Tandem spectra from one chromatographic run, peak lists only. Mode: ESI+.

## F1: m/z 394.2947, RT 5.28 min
m/z	Rel. Int.
93.072	15
94.075	9
95.088	9
107.080	9
121.073	10
121.104	8
125.090	7
133.067	7
133.101	8
138.133	7
145.100	10
157.050	8
159.106	8
161.099	10
213.094	7
231.141	8
253.142	9
266.165	10
269.185	10
278.149	9
290.248	10
335.302	10
342.143	10
356.288	9
358.226	7
359.218	9
374.197	9
394.294	100

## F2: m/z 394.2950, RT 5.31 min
m/z	Rel. Int.
95.090	31
99.042	26
109.103	30
119.088	22
121.104	26
124.123	22
127.112	21
149.095	18
157.103	21
193.119	21
206.191	26
210.185	26
218.197	26
238.158	19
271.189	20
289.198	28
311.106	19
315.201	23
318.160	27
331.236	19
337.170	18
347.220	26
356.126	23
358.242	18
373.204	22
374.136	20
380.212	19
394.293	100

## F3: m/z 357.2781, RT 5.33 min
m/z	Rel. Int.
95.057	23
97.065	30
130.054	26
135.117	28
139.116	29
147.135	24
154.929	26
163.120	23
175.138	25
181.118	29
182.154	24
185.153	35
189.133	23
193.117	23
197.203	24
199.101	37
203.089	23
237.184	23
267.186	23
281.103	26
293.218	23
305.118	35
310.193	28
316.071	31
339.243	24
341.129	82
343.253	24
357.283	100

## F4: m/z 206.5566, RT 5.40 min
m/z	Rel. Int.
77.039	36
105.035	100
148.115	21
150.133	34
160.980	26
160.996	27
178.978	34
179.007	59
179.074	35
180.005	19
195.048	38
197.018	21
204.063	35

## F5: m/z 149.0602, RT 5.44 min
m/z	Rel. Int.
105.034	23
149.060	100

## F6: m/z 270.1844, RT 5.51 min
m/z	Rel. Int.
83.084	11
95.086	32
99.083	23
121.104	19
147.123	10
149.061	11
155.107	14
155.142	13
161.132	19
171.215	4
173.130	8
195.100	13
203.989	7
217.192	13
226.122	9
233.190	15
235.206	15
236.204	13
240.142	16
242.135	8
251.234	8
253.176	19
254.137	10
254.194	8
270.184	100

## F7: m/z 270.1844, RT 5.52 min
m/z	Rel. Int.
91.044	8
96.044	10
97.101	16
101.063	7
112.119	9
143.085	9
147.111	7
149.054	11
155.105	8
161.138	8
175.122	8
181.161	8
197.114	8
208.206	11
214.156	8
217.166	11
218.209	3
233.187	6
235.213	9
240.098	6
240.130	9
241.142	10
250.156	10
252.153	11
253.205	7
263.851	5
268.259	8
270.184	100

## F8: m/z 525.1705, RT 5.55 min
m/z	Rel. Int.
83.044	5
97.099	5
128.079	5
149.134	6
153.086	6
157.121	6
165.130	5
184.079	5
191.135	6
217.122	7
237.129	5
243.103	6
247.172	5
260.134	6
268.125	5
279.194	5
305.143	8
317.213	5
348.721	5
359.257	5
375.003	5
447.354	6
478.252	5
489.378	5
522.581	5
523.288	11
523.318	5
525.175	100

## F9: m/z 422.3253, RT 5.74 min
m/z	Rel. Int.
95.087	11
98.102	10
115.112	12
119.084	10
123.111	9
125.097	10
133.085	14
135.082	13
149.084	11
184.098	14
226.176	11
240.981	14
241.114	11
253.179	10
273.009	10
273.243	24
309.202	11
320.289	13
329.214	10
363.241	12
369.144	14
387.149	38
387.338	15
401.132	12
405.164	29
406.131	10
406.159	19
422.326	100

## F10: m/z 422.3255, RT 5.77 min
m/z	Rel. Int.
115.106	21
125.099	28
135.059	24
135.119	23
173.162	24
177.118	42
185.191	21
186.100	21
223.134	22
228.106	24
277.003	22
283.179	23
284.009	26
287.193	24
295.182	23
303.163	22
344.184	27
356.157	26
361.150	28
369.141	39
371.284	33
379.700	26
389.283	26
390.234	33
401.742	24
405.161	100
405.443	24
422.330	58

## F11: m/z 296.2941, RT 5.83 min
m/z	Rel. Int.
95.076	8
97.101	9
137.097	7
156.136	6
161.133	8
203.180	8
213.111	7
215.181	5
243.110	11
249.224	6
259.204	10
269.205	9
274.103	10
277.217	9
279.153	7
281.254	3
292.152	4
296.295	100

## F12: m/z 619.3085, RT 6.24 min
m/z	Rel. Int.
117.091	1
133.087	2
177.109	1
191.110	1
227.145	1
236.131	2
239.085	2
257.073	1
265.103	2
319.225	1
338.057	1
371.235	2
389.314	1
411.311	2
495.333	1
498.434	1
499.361	14
500.365	4
501.377	3
539.417	7
540.423	2
541.434	1
585.428	1
616.293	2
617.278	3
617.373	2
617.427	1
619.311	100

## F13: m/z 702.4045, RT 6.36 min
m/z	Rel. Int.
277.094	3
605.424	100
606.427	30
607.429	6
621.391	4

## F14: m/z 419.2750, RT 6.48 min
m/z	Rel. Int.
96.091	12
97.065	9
133.085	11
163.077	8
188.170	7
213.100	10
225.051	8
229.160	6
239.152	9
244.114	8
247.072	8
269.032	9
272.210	9
274.228	8
299.158	8
319.220	6
347.086	8
359.140	7
371.237	10
375.270	9
380.748	8
399.279	7
400.222	11
402.732	9
414.499	9
417.220	9
417.305	9
419.275	100

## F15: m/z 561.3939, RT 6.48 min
m/z	Rel. Int.
133.082	15
163.085	17
168.110	16
206.125	13
217.141	12
228.124	15
235.168	16
236.170	13
245.082	13
249.180	12
253.192	14
259.168	13
267.161	15
289.686	17
293.170	12
304.142	14
327.175	15
419.228	18
455.270	14
461.777	18
462.252	20
487.332	14
512.326	24
512.825	15
520.843	13
531.317	13
559.381	61
561.392	100

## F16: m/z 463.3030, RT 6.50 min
m/z	Rel. Int.
85.104	25
88.942	24
89.062	43
109.103	40
111.077	23
113.121	27
125.139	22
133.088	33
169.196	22
177.114	70
199.121	27
209.150	23
215.093	29
215.151	34
221.175	26
232.123	30
263.230	25
279.217	27
283.184	25
289.160	23
290.106	24
315.675	23
323.120	23
369.244	22
385.288	28
425.263	23
461.285	27
463.300	100

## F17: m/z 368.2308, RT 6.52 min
m/z	Rel. Int.
85.105	9
107.071	12
161.094	12
165.162	12
173.054	12
174.088	12
177.134	10
191.059	9
192.122	11
203.114	11
207.056	9
215.052	12
231.090	13
235.112	10
238.148	11
243.072	10
249.098	11
268.265	13
277.190	10
289.147	10
289.265	9
325.243	12
331.269	9
333.278	9
339.100	12
340.205	11
345.215	9
368.232	100

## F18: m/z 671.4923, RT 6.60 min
m/z	Rel. Int.
89.058	40
99.111	22
117.097	23
125.100	26
133.087	26
155.076	22
161.126	25
177.113	82
181.124	27
184.076	28
185.115	23
221.138	26
257.218	25
257.248	45
269.059	28
301.269	44
331.179	22
361.083	25
377.236	29
408.750	25
433.352	25
435.323	26
503.311	25
583.473	23
627.495	22
651.349	22
652.406	24
671.497	100

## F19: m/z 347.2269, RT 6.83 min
m/z	Rel. Int.
89.062	10
93.060	8
99.047	9
174.091	21
189.051	8
191.059	7
194.103	11
203.110	26
204.112	10
209.072	11
213.164	9
223.084	10
229.105	12
232.093	8
232.133	18
239.120	10
245.197	8
249.101	15
261.160	13
271.117	10
287.116	7
289.131	40
307.143	17
317.227	8
319.202	8
329.069	7
329.358	7
347.227	100

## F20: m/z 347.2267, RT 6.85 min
m/z	Rel. Int.
152.104	8
173.049	10
174.092	18
175.096	10
183.087	11
186.127	10
203.116	15
210.107	6
213.085	7
229.075	7
231.091	12
231.147	11
232.090	6
232.131	15
249.064	8
249.099	13
263.117	7
266.094	6
287.112	6
289.134	13
290.134	7
307.143	13
308.138	7
318.204	10
321.176	8
330.240	6
345.149	7
347.225	100

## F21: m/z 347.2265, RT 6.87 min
m/z	Rel. Int.
109.101	5
113.063	5
137.029	5
154.075	7
165.082	5
173.050	10
174.056	5
174.088	6
191.062	5
203.112	17
205.083	6
207.098	6
230.140	6
232.129	5
233.153	4
243.094	5
249.101	8
261.161	7
263.123	5
269.097	5
288.172	5
304.148	5
305.118	6
306.127	5
307.142	7
318.703	6
319.206	6
347.228	100

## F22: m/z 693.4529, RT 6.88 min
m/z	Rel. Int.
125.096	6
134.089	5
215.122	6
222.153	5
229.033	5
243.199	6
251.114	5
295.082	5
296.171	5
311.285	4
347.735	6
355.724	5
356.208	5
356.716	6
358.709	6
373.231	6
375.215	5
385.206	4
436.161	6
481.304	7
498.725	5
597.300	5
598.293	6
627.119	5
677.245	5
677.421	5
690.418	6
693.453	100

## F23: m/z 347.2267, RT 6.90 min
m/z	Rel. Int.
89.068	15
95.086	19
101.073	16
135.075	14
147.067	16
151.096	21
168.135	16
173.049	14
177.165	19
187.220	15
189.165	18
193.027	13
201.112	13
203.111	32
204.060	12
208.140	15
232.137	22
245.103	17
249.096	15
269.244	12
270.860	21
307.142	13
311.190	12
326.796	17
330.170	15
337.162	15
345.218	12
347.224	100

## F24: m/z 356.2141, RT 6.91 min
m/z	Rel. Int.
133.101	74
137.136	53
158.995	40
163.148	43
165.164	49
171.079	62
176.154	62
209.025	68
210.026	55
213.195	40
221.198	40
241.030	43
245.225	55
250.067	49
255.239	40
263.219	49
263.244	100
265.239	40
310.108	51
321.172	66
325.077	53
328.862	83
339.099	45
340.362	53
345.754	40
350.216	45
354.196	45
354.380	51

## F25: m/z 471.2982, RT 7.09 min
m/z	Rel. Int.
89.063	10
89.101	4
90.064	4
103.075	5
111.120	4
131.109	4
133.084	10
141.164	5
149.093	3
151.099	4
169.018	4
177.112	7
188.105	4
195.122	24
196.126	5
286.285	4
344.187	4
356.800	4
371.257	5
382.246	3
391.342	100
392.164	4
392.346	29
393.347	7
428.304	5
447.835	5
452.393	4
471.292	4

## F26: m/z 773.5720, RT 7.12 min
m/z	Rel. Int.
101.097	8
115.092	11
115.111	42
117.089	14
173.153	100
174.159	19
175.130	15
191.166	17
231.197	61
232.194	12
233.173	12
247.188	12
249.203	22
289.235	11
309.223	15
341.155	9
347.280	15
351.250	9
376.760	9
380.297	9
386.235	9
413.205	9
465.342	10
485.268	9
560.299	9
713.544	99
714.544	23
715.550	17

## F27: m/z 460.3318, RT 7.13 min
m/z	Rel. Int.
85.098	10
89.059	60
89.079	10
90.064	9
102.068	11
107.076	10
133.087	100
141.151	9
142.167	14
155.102	11
177.111	55
178.137	9
199.101	9
219.116	10
221.133	9
239.156	15
265.169	15
283.178	12
291.981	10
362.237	9
371.227	9
385.304	10
436.794	12
440.352	15
457.358	11
458.308	9
458.353	22
458.795	10

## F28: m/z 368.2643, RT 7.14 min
m/z	Rel. Int.
81.031	26
101.063	25
101.101	21
105.035	20
115.073	18
115.112	54
116.114	20
117.093	100
118.097	19
136.121	23
173.154	19
174.159	15
175.134	35
185.847	27
193.161	20
218.185	34
233.176	39
234.180	24
268.272	26
275.291	25
279.203	18
289.269	25
291.209	16
309.205	25
311.225	21
324.303	19
353.216	30
368.260	19

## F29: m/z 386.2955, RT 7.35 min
m/z	Rel. Int.
99.082	8
101.095	3
108.084	4
115.075	8
115.112	32
116.115	4
117.092	100
118.096	9
135.102	4
157.036	2
157.127	2
173.117	6
173.154	24
175.133	46
176.139	4
193.145	5
233.176	22
233.290	2
234.178	5
251.183	3
291.218	7
292.221	3
309.230	4
349.260	5
367.267	3

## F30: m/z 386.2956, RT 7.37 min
m/z	Rel. Int.
77.062	5
82.062	4
87.047	4
97.097	4
99.080	11
101.096	4
108.086	5
115.076	12
115.112	54
116.118	5
117.092	100
118.096	12
159.139	6
173.155	21
174.155	5
175.133	64
176.115	4
176.136	4
233.175	39
233.251	4
234.180	5
291.218	21
309.228	5
310.225	5
349.262	5
367.264	9
368.388	5
369.421	4

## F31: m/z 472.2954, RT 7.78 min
m/z	Rel. Int.
115.112	27
117.090	22
118.097	18
160.986	19
174.078	21
188.980	17
189.019	26
190.995	22
191.023	20
191.168	19
204.089	20
207.017	57
208.997	19
233.182	21
235.111	36
247.044	28
249.045	28
250.072	18
264.061	19
275.076	20
304.111	21
306.093	19
307.102	32
347.140	24
365.155	22
367.142	37
408.190	22
472.297	100

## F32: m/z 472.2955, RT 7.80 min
m/z	Rel. Int.
77.058	29
101.095	56
115.111	100
117.090	30
158.994	30
168.979	26
173.155	46
175.073	28
189.010	48
191.003	29
191.965	28
193.017	26
207.014	31
209.033	44
212.110	26
233.066	32
247.049	83
305.091	25
307.100	40
309.098	27
313.278	29
320.122	27
347.134	34
363.137	50
365.150	25
386.232	34
423.186	29
472.298	91

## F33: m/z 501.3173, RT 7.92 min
m/z	Rel. Int.
87.045	26
99.079	32
115.112	32
117.093	33
160.991	23
161.011	23
173.155	23
174.152	25
189.002	24
191.019	21
207.012	28
208.014	22
209.033	27
232.123	23
233.071	24
235.113	42
238.068	28
247.046	54
247.071	27
249.057	41
291.090	21
305.087	32
365.151	50
423.190	25
464.232	23
482.253	22
485.219	23
501.319	100

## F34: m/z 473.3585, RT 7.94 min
m/z	Rel. Int.
99.081	4
101.097	5
115.075	6
115.112	39
116.116	4
117.092	100
118.095	7
135.102	3
173.154	27
174.158	4
175.134	49
176.137	5
233.176	24
234.179	4
291.216	9
349.259	3

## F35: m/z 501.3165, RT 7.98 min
m/z	Rel. Int.
115.114	81
173.153	100
174.158	38
175.115	29
175.134	47
188.023	28
189.003	47
191.023	46
207.023	31
209.029	29
233.070	30
237.068	29
247.019	30
249.051	52
250.090	31
251.056	70
289.093	30
299.168	34
304.108	41
306.110	37
308.098	35
311.099	34
349.286	35
363.124	30
420.186	29
423.188	38
483.225	41
501.319	97

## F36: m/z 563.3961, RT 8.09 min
m/z	Rel. Int.
99.081	46
99.111	15
100.088	8
101.099	14
115.075	32
117.091	61
157.122	100
159.136	14
175.133	27
215.162	23
233.175	30
235.163	8
291.214	8
292.223	10
293.204	17
305.094	10
349.254	10
371.240	11
406.319	8
407.308	8
408.297	11
429.280	8
469.314	9
487.319	12
513.804	9
525.416	8
541.848	9
561.422	9

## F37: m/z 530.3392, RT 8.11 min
m/z	Rel. Int.
101.095	24
115.111	61
117.093	51
162.975	21
173.153	59
174.072	21
174.160	24
175.133	23
191.017	40
193.020	27
203.092	24
209.030	40
233.179	59
247.049	25
249.060	24
289.098	21
291.148	35
305.088	39
307.114	21
309.108	28
347.139	33
349.252	27
350.292	23
358.193	26
377.711	31
405.206	22
523.259	22
530.339	100

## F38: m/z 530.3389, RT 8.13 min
m/z	Rel. Int.
115.112	21
117.092	15
164.058	19
173.158	29
175.069	20
175.130	12
191.023	25
203.086	12
208.994	16
211.026	13
231.196	16
233.107	14
247.185	14
248.049	19
249.059	20
280.096	12
287.098	14
304.112	16
305.095	22
307.100	13
308.086	16
319.155	19
347.126	16
349.122	13
365.140	15
367.133	13
523.258	14
530.340	100

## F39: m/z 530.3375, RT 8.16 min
m/z	Rel. Int.
115.112	59
116.069	21
162.998	17
173.152	30
175.125	17
176.075	19
189.005	34
191.021	50
192.025	19
203.091	32
207.031	21
209.034	38
211.011	18
247.048	35
251.054	17
262.078	21
305.093	40
307.100	17
344.142	21
349.140	19
349.260	23
363.158	15
365.152	17
367.279	15
423.192	31
478.233	23
528.826	27
530.336	100

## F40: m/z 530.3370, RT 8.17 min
m/z	Rel. Int.
87.049	17
115.075	19
115.110	32
116.114	20
117.090	15
173.155	32
174.159	22
175.072	17
191.018	19
193.015	16
209.027	21
217.103	18
247.041	30
249.064	50
251.054	17
264.075	16
291.225	16
293.104	17
302.092	20
305.087	21
309.095	18
364.179	20
367.145	20
405.196	31
481.216	17
521.200	17
522.255	19
530.340	100

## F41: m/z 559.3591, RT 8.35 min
m/z	Rel. Int.
115.111	100
116.105	35
117.083	45
134.823	38
159.966	30
173.151	48
174.059	31
175.030	29
175.098	38
191.021	31
194.017	37
209.030	31
210.017	33
213.029	40
234.038	29
247.057	43
251.058	42
263.039	33
304.115	45
305.089	52
309.099	47
347.133	51
365.153	43
407.304	36
423.192	30
444.783	50
555.875	38
559.354	87

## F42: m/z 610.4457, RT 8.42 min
m/z	Rel. Int.
99.081	45
100.088	14
101.094	8
115.076	34
117.092	100
118.094	14
135.105	13
157.122	58
158.109	10
158.128	12
159.138	16
175.134	45
176.137	16
215.165	25
233.176	39
291.214	38
309.223	15
349.260	16
364.111	9
425.302	8
483.356	9
484.353	8
529.410	9
542.835	8
583.443	10
583.962	8
590.385	8
592.395	8

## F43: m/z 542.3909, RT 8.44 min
m/z	Rel. Int.
81.031	11
99.082	8
101.096	9
115.076	9
115.112	79
116.119	10
117.092	100
118.094	10
135.099	7
157.125	6
159.138	5
173.153	79
174.157	8
175.134	80
176.134	8
214.155	5
231.196	17
233.175	40
234.180	9
249.202	7
291.214	7
292.216	7
307.247	5
309.228	9
347.282	7
349.247	5
425.306	6
429.288	5

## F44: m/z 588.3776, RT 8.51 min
m/z	Rel. Int.
101.099	32
117.094	28
119.086	28
161.014	31
173.152	25
175.136	21
191.022	28
193.014	29
209.033	28
231.190	24
233.050	22
247.054	25
249.059	25
249.202	21
252.043	31
305.007	26
309.111	29
347.138	24
351.138	25
365.138	27
403.184	28
416.248	31
522.266	31
537.264	25
564.413	38
573.395	27
579.304	27
588.373	100

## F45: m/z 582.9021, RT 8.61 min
m/z	Rel. Int.
76.959	8
115.082	40
115.112	35
117.088	43
173.154	100
175.130	24
178.044	14
197.119	32
310.285	42
313.200	29
389.255	18
447.282	21
447.320	33
485.346	26
571.413	32
582.898	90

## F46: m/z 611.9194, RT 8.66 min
m/z	Rel. Int.
81.031	28
101.099	29
115.078	34
115.114	100
117.091	29
173.154	79
174.156	82
214.151	34
231.195	25
233.174	25
234.173	36
249.208	24
255.154	27
429.275	28
430.281	28
448.294	26
561.341	24
600.435	25
604.411	30
608.949	24
609.462	27
611.926	72

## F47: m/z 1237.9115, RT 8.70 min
m/z	Rel. Int.
97.058	26
115.111	49
117.090	74
119.993	18
135.098	18
157.121	21
173.152	100
174.158	36
175.127	19
189.152	18
229.024	19
231.190	18
233.170	18
250.206	19
251.187	20
262.120	17
289.242	25
291.220	26
407.298	18
657.476	19
929.701	18
948.663	18
1006.723	18
1177.872	72
1178.872	69
1179.882	24
1235.787	20
1237.921	24

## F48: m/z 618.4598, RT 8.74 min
m/z	Rel. Int.
99.078	6
101.097	14
115.075	9
115.112	64
117.092	100
118.096	5
159.139	7
161.006	4
173.154	72
173.220	6
174.155	11
175.134	84
176.140	6
177.150	5
195.150	4
204.160	4
231.196	15
232.196	4
233.175	35
234.178	12
291.217	17
292.220	6
349.259	11
407.302	13
408.305	5
465.336	5
483.225	4
539.273	5

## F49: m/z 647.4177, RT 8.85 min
m/z	Rel. Int.
101.093	39
115.113	25
117.099	25
161.011	25
173.136	26
173.157	31
174.157	25
176.136	27
190.997	29
191.022	28
192.003	29
209.017	27
211.032	27
231.193	21
232.054	20
233.167	24
247.043	44
273.203	21
303.073	29
307.086	23
319.682	23
347.131	24
466.358	22
483.220	20
485.372	28
540.282	26
641.242	21
647.417	100

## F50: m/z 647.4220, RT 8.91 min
m/z	Rel. Int.
99.082	20
101.097	22
115.075	25
115.112	95
116.116	12
117.091	100
118.094	7
135.105	6
157.121	12
173.153	86
174.157	19
175.133	72
176.138	16
215.160	6
231.195	25
233.174	75
234.180	8
291.218	22
292.221	8
349.260	8
368.277	7
407.298	23
408.297	7
466.343	6
483.354	7
523.384	10
645.421	6
647.424	11

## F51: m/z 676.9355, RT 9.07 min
m/z	Rel. Int.
101.095	15
115.110	46
117.091	100
135.103	12
157.118	12
173.152	87
175.134	35
176.139	17
189.012	13
203.096	15
203.165	13
208.017	13
231.196	13
233.174	54
249.059	14
266.061	12
289.092	24
291.217	33
305.091	12
307.209	14
347.283	12
349.261	24
365.268	15
466.358	13
479.232	15
541.400	12
674.445	15
676.938	25

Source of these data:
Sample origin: Homo sapiens
MS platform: maXis
Sample: method: reverse phase C18, positive ESI, Maxis Impact II; time: Week 9; clinical group: healthy; material: skin swab, armpit
Data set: Lululemon clothes study
